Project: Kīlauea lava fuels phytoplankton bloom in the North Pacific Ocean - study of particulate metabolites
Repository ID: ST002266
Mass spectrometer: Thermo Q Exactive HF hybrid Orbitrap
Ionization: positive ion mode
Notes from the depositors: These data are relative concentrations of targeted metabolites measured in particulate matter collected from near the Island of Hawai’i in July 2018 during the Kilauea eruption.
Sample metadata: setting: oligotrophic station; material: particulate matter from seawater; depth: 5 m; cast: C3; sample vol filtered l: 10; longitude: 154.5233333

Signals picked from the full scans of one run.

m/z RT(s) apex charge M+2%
167.0272 206 5.1e5 1 5
216.0959 206 1.2e5 - -
171.1012 206 3.2e4 - -
111.5221 207 4.6e4 - -
119.0606 207 4.3e4 - -
94.5460 207 1.4e5 - -
141.9835 207 6.9e4 - -
111.5220 208 4.6e4 - -
214.1154 208 4.2e4 - -
214.9000 208 3.7e4 - -
213.2835 208 3.5e4 - -
180.5746 210 5.2e4 - -
120.0238 211 7.5e5 - -
94.5464 211 1.4e5 - -
120.0237 212 7.5e5 - -
214.1153 213 3.9e4 - -
433.0294 213 1.4e5 - -
418.5524 213 5.3e4 - -
171.1004 214 3.2e4 - -
163.0389 214 9.9e4 - -
111.5379 214 3.4e4 - -
124.0413 215 3.1e5 - -
273.1671 215 2.0e5 1 -
214.0637 215 3.4e4 - -
251.1852 216 1.5e5 - -
171.1013 216 3.3e4 - -
175.0965 217 3.2e4 - -
94.5460 218 1.4e5 - -
437.2357 218 1.0e5 - -
254.0698 218 4.0e4 - -
415.2537 218 1.4e5 1 -
120.0238 219 7.1e5 - -
460.3116 219 7.5e4 1 -
127.9668 219 3.3e4 - -
124.0413 220 3.2e5 - -
214.1151 220 4.6e4 - -
111.5221 220 4.3e4 - -
214.0637 220 3.8e4 - -
180.5741 220 3.4e4 - -
171.1011 220 3.2e4 - -
94.5459 221 1.9e5 - -
241.1045 221 6.0e4 - -
123.0457 221 4.2e4 - -
222.6041 221 4.7e4 - -
111.5219 221 5.2e4 - -
180.5745 221 4.5e4 - -
111.9847 222 1.2e5 - -
206.0447 222 7.5e4 - -
260.1507 222 3.2e4 - -
433.5310 222 3.8e4 - -
173.9584 222 3.4e4 - -
172.9963 223 4.5e4 - -
446.2597 224 9.9e4 - -
99.0141 224 6.5e4 - -
111.5219 224 4.7e4 - -
213.2833 224 3.6e4 - -
214.9001 224 3.5e4 - -
180.5747 224 5.8e4 - -
239.0889 224 3.2e5 1 -
217.1069 225 7.6e5 1 -
234.1335 225 1.7e5 - -
262.1648 225 1.3e5 - -
116.0022 225 3.9e5 - -
173.0807 225 1.7e5 - -
155.0702 225 6.5e4 - -
120.0237 226 6.4e5 - -
279.1701 226 4.4e4 - -
172.9962 227 4.3e4 - -
102.0411 227 3.3e4 - -
180.5742 228 3.3e4 - -
120.0238 229 6.4e5 - -
460.2390 229 6.8e4 - -
180.5744 230 3.3e4 - -
111.5221 230 5.8e4 - -
214.0638 231 3.6e4 - -
99.0141 231 5.4e4 - -
169.9976 231 8.0e4 - -
148.5224 232 3.3e4 - -
180.5744 233 3.3e4 - -
236.1128 233 1.7e5 - -
159.0651 233 1.2e5 - -
151.0914 233 8.1e4 - -
124.0413 234 3.0e5 - -
241.0682 234 8.1e4 - -
163.0389 234 3.4e4 - -
264.1441 234 3.3e4 - -
183.0781 234 1.1e5 - -
109.1015 234 1.1e5 - -
217.1910 234 3.4e4 - -
98.9846 235 6.5e4 - -
157.1699 235 3.3e4 - -
148.0725 235 3.3e4 - -
172.1331 235 1.8e5 1 -
120.0238 236 5.6e5 - -
233.1859 236 2.6e5 1 -
125.0962 236 1.1e5 - -
152.0164 236 9.1e4 - -
135.0805 236 5.2e4 - -
188.1281 236 6.2e5 1 -
142.1227 236 3.1e5 1 -
210.1100 236 1.9e5 - -
124.1122 236 1.8e5 - -
153.0910 236 9.3e4 - -
107.0858 236 7.2e4 - -
146.0600 236 5.7e4 - -
152.1069 236 3.5e4 - -
292.0264 237 3.5e4 - -
102.0412 237 4.3e4 - -
180.5747 238 4.5e4 - -
222.6045 238 4.7e4 - -
120.0238 238 6.0e5 - -
124.0413 239 2.8e5 - -
130.1591 239 4.6e4 - -
227.1479 239 4.4e4 - -
111.5220 240 5.0e4 - -
141.9834 240 7.5e4 - -
156.9906 241 2.3e5 - -
188.5633 242 1.6e5 - -
176.9916 242 5.4e4 - -
418.2465 242 3.9e4 - -
170.9799 242 3.4e4 - -
111.5376 242 3.4e4 - -
216.0961 242 1.1e5 - -
180.5744 243 4.3e4 - -
187.1263 243 3.2e4 - -
156.9906 243 2.1e5 - -
216.0950 243 1.1e5 - -
111.5379 243 3.5e4 - -
212.1182 244 6.1e5 1 -
188.5633 244 2.1e5 - -
98.0140 244 3.2e4 - -
340.0720 244 3.1e4 - -
191.9780 245 4.7e4 - -
214.1152 245 4.6e4 - -
149.0233 245 3.3e5 - -
99.0141 245 4.9e4 - -
158.0029 245 6.5e5 - -
111.5221 245 5.1e4 - -
174.1488 245 4.1e4 - -
94.5470 246 1.5e5 - -
213.2835 246 3.3e4 - -
111.0205 246 5.7e5 - -
173.9593 246 3.3e4 - -
120.0238 247 5.4e5 - -
180.5742 247 3.7e4 - -
214.0638 248 4.8e4 - -
188.5633 248 1.9e5 - -
274.0895 248 4.3e4 - -
190.0581 248 3.8e4 - -
459.2801 248 1.2e5 1 -
481.2620 249 8.8e4 1 -
504.3379 249 5.9e4 - -
213.2835 249 3.8e4 - -
111.5379 249 3.4e4 - -
214.9001 249 3.2e4 - -
279.1702 250 5.4e4 - -
94.5462 250 1.7e5 - -
233.9666 250 6.3e4 - -
124.0413 250 2.6e5 - -
99.0139 250 3.7e4 - -
123.0456 251 5.7e4 - -
180.5745 251 3.7e4 - -
188.5634 251 1.8e5 - -
119.0857 251 3.5e4 - -
124.0415 251 2.9e5 - -
111.5376 252 3.7e4 - -
490.2860 253 1.0e5 - -
180.5742 254 3.4e4 - -
111.5221 254 6.0e4 - -
349.2234 255 1.4e5 1 -
405.1350 255 2.7e5 1 -
252.0802 255 2.1e5 2 -
382.1497 255 1.8e5 - -
231.5669 255 1.2e5 - -
120.0238 256 4.8e5 - -
467.1057 256 5.3e4 - -
382.1561 256 4.6e4 - -
244.0914 256 3.4e4 - -
153.0546 256 5.3e4 - -
99.0140 256 4.2e4 - -
210.1064 257 3.7e4 - -
180.5746 257 3.3e4 - -
216.0949 257 1.0e5 - -
111.5379 257 4.6e4 - -
192.0957 257 4.0e4 - -
172.9963 257 4.3e4 - -
504.2653 258 5.1e4 - -
90.5074 258 3.7e4 - -
111.5378 259 3.7e4 - -
94.5461 259 1.7e5 - -
111.5221 260 5.5e4 - -
124.0413 260 2.4e5 - -
339.1915 261 5.3e4 - -
188.5634 261 1.8e5 - -
160.0304 261 1.1e5 - -
222.6040 261 5.1e4 - -
119.0856 262 3.5e4 - -
123.9645 263 1.4e5 - -
120.0238 263 4.2e5 - -
222.6048 263 5.0e4 - -
111.5380 263 3.7e4 - -
197.1173 264 3.4e4 - -
102.0275 264 3.6e4 - -
157.0855 264 3.3e4 - -
124.0414 265 2.4e5 - -
222.6057 265 4.4e4 - -
120.0238 265 4.6e5 - -
111.0206 265 5.8e5 - -
99.0139 265 3.3e4 - -
121.9664 266 3.1e5 - -
102.0421 266 3.3e4 - -
95.5460 266 3.1e4 - -
111.5221 267 6.3e4 - -
567.3742 267 1.7e5 1 -
222.6040 267 5.0e4 - -
135.9922 267 3.4e4 - -
462.2729 267 5.2e4 - -
111.0205 268 5.5e5 - -
99.0139 268 4.0e4 - -
292.9593 268 3.2e4 - -
156.9906 269 2.5e5 - -
168.9606 269 6.8e4 - -
285.1308 269 4.3e4 - -
280.1754 269 3.7e4 - -
111.5218 270 4.6e4 - -
111.5380 270 3.7e4 - -
520.3332 270 5.1e5 1 5
525.2887 270 4.7e4 - -
503.3065 271 6.8e4 - -
102.0275 271 4.3e4 - -
102.0413 271 4.1e4 - -
99.0141 272 4.1e4 - -
180.5743 272 3.3e4 - -
111.0206 272 5.8e5 - -
156.9906 272 2.4e5 - -
111.5220 272 5.6e4 - -
111.5379 272 4.8e4 - -
111.5378 273 3.8e4 - -
123.0457 273 7.2e4 - -
456.1627 274 4.5e4 - -
145.0000 274 3.5e4 - -
534.3125 275 9.3e4 - -
111.5220 275 5.8e4 - -
266.8841 275 4.5e4 - -
216.0963 276 9.5e4 - -
141.9835 276 6.4e4 - -
340.2595 276 3.5e4 - -
120.0238 276 4.0e5 - -
99.0140 276 4.1e4 - -
157.0859 276 3.3e4 - -
180.5746 277 3.4e4 - -
381.1374 277 8.8e4 - -
120.0238 277 3.6e5 - -
111.5380 277 4.0e4 - -
149.0233 278 2.7e5 - -
182.1904 278 4.3e4 - -
188.5634 279 1.9e5 - -
169.0087 279 5.6e4 - -
111.5380 279 4.7e4 - -
111.0206 280 6.0e5 - -
149.0233 280 2.8e5 - -
548.2917 280 3.7e4 - -
102.0421 280 3.2e4 - -
170.4693 280 8.9e4 - -
119.0857 281 3.3e4 - -
94.5460 281 1.8e5 - -
120.0238 282 3.8e5 - -
391.2302 282 5.8e4 - -
151.0965 282 3.9e4 - -
99.0138 282 3.7e4 - -
151.0754 282 3.2e4 - -
111.0206 283 5.8e5 - -
149.0233 283 2.6e5 - -
170.9805 283 3.3e4 - -
194.0097 283 3.1e4 - -
102.0415 284 4.9e4 - -
102.0275 284 5.6e4 - -
111.5221 284 5.7e4 - -
284.1393 284 5.5e4 - -
197.1173 285 5.7e4 - -
99.0141 285 4.4e4 - -
124.0412 286 2.3e5 - -
189.9797 286 8.4e4 - -
156.9906 286 2.7e5 - -
506.2994 286 5.6e4 - -
326.8399 286 3.7e4 - -
564.3592 287 2.8e5 1 -
547.3326 287 3.5e4 - -
569.3146 287 3.4e4 - -
111.0205 287 5.9e5 - -
222.6062 287 4.5e4 - -
157.9874 288 3.2e4 - -
166.0801 288 9.1e4 - -
200.9912 289 8.2e4 - -
99.0142 289 4.6e4 - -
188.5634 289 1.9e5 - -
94.5462 290 1.7e5 - -
183.9885 290 5.1e4 - -
578.3385 291 5.7e4 - -
222.6059 291 4.7e4 - -
169.9773 291 6.0e5 - -
156.9906 291 2.3e5 - -
149.0233 292 2.4e5 - -
147.9773 292 6.1e4 - -
120.0238 292 3.1e5 - -
103.9559 293 2.6e5 - -
94.5464 293 1.5e5 - -
324.8429 293 3.3e4 - -
111.5222 293 6.4e4 - -
102.0414 293 6.0e4 - -
597.4210 293 5.1e4 - -
288.9389 293 4.7e4 - -
144.9964 294 3.3e4 - -
144.9936 294 4.0e4 - -
307.9107 294 3.7e4 - -
190.9826 295 3.1e4 - -
134.0902 295 3.6e5 - -
188.5634 295 2.8e5 - -
111.0206 296 5.9e5 - -
119.0687 296 3.5e5 - -
94.5464 296 1.6e5 - -
212.1645 296 8.8e4 - -
274.0896 296 6.7e4 - -
293.9994 296 6.2e4 - -
340.0720 296 3.2e4 - -
149.0234 296 3.0e5 - -
158.9861 296 1.1e5 - -
266.0611 296 5.9e4 - -
180.5744 296 4.1e4 - -
151.5578 296 1.6e5 2 -
216.0961 296 1.2e5 - -
277.0982 296 3.6e4 - -
283.0971 296 3.4e4 - -
179.0864 296 3.2e4 - -
111.5411 297 3.0e5 - -
183.1117 297 1.6e5 - -
141.9834 297 5.4e4 - -
228.2323 297 4.0e4 - -
318.0343 297 3.9e4 - -
112.0374 297 3.8e4 - -
160.0599 297 2.1e5 - -
317.0745 297 9.0e4 - -
277.0557 297 8.3e4 - -
102.0275 297 6.5e4 - -
285.1245 297 4.7e4 - -
102.0421 297 4.5e4 - -
328.0630 297 4.0e4 - -
290.1034 297 3.7e4 - -
159.0408 297 3.6e4 - -
103.0344 297 3.3e4 - -
306.0810 297 5.0e5 1 -
265.0545 297 3.8e5 1 -
296.0522 297 2.3e5 1 39
163.5791 297 1.7e5 - -
172.0695 297 1.4e5 2 -
342.1287 297 1.2e5 - -
440.1704 297 9.0e4 1 -
390.0335 297 7.2e4 - -
198.1286 297 6.6e4 - -
222.6036 297 6.0e4 - -
305.1069 297 5.0e4 - -
380.0250 297 4.8e4 - -
307.0837 297 4.7e4 - -
283.0650 297 4.7e4 - -
172.9958 297 4.5e4 - -
99.0141 297 4.1e4 - -
300.0958 297 3.9e4 - -
130.5414 297 3.7e4 - -
151.0915 298 2.8e5 1 -
301.1021 298 2.2e5 1 -
122.0889 298 1.4e5 - -
150.5516 298 1.1e5 - -
237.0826 298 9.4e4 - -
132.0778 298 8.6e4 - -
333.1187 298 6.2e4 - -
292.0921 298 5.5e4 - -
183.9882 298 5.4e4 - -
305.0747 298 4.9e4 - -
380.0046 298 4.5e4 - -
203.0839 298 4.5e4 - -
226.1599 298 4.4e4 - -
358.0428 298 4.4e4 - -
399.1435 298 4.0e4 - -
220.5888 298 3.8e4 - -
483.0962 298 3.3e4 - -
249.0768 298 3.2e4 - -
156.9906 298 2.7e5 - -
280.0746 298 5.8e4 - -
152.0712 298 5.8e4 - -
143.0659 298 5.6e4 - -
123.0967 298 4.3e4 - -
175.1168 298 4.1e4 - -
137.1122 298 4.0e4 - -
149.9404 298 3.6e4 - -
310.1026 298 3.2e4 - -
281.0267 298 3.2e4 - -
167.5484 298 1.1e5 - -
171.0648 298 8.8e4 - -
179.0895 298 5.8e4 - -
150.0851 298 4.0e4 - -
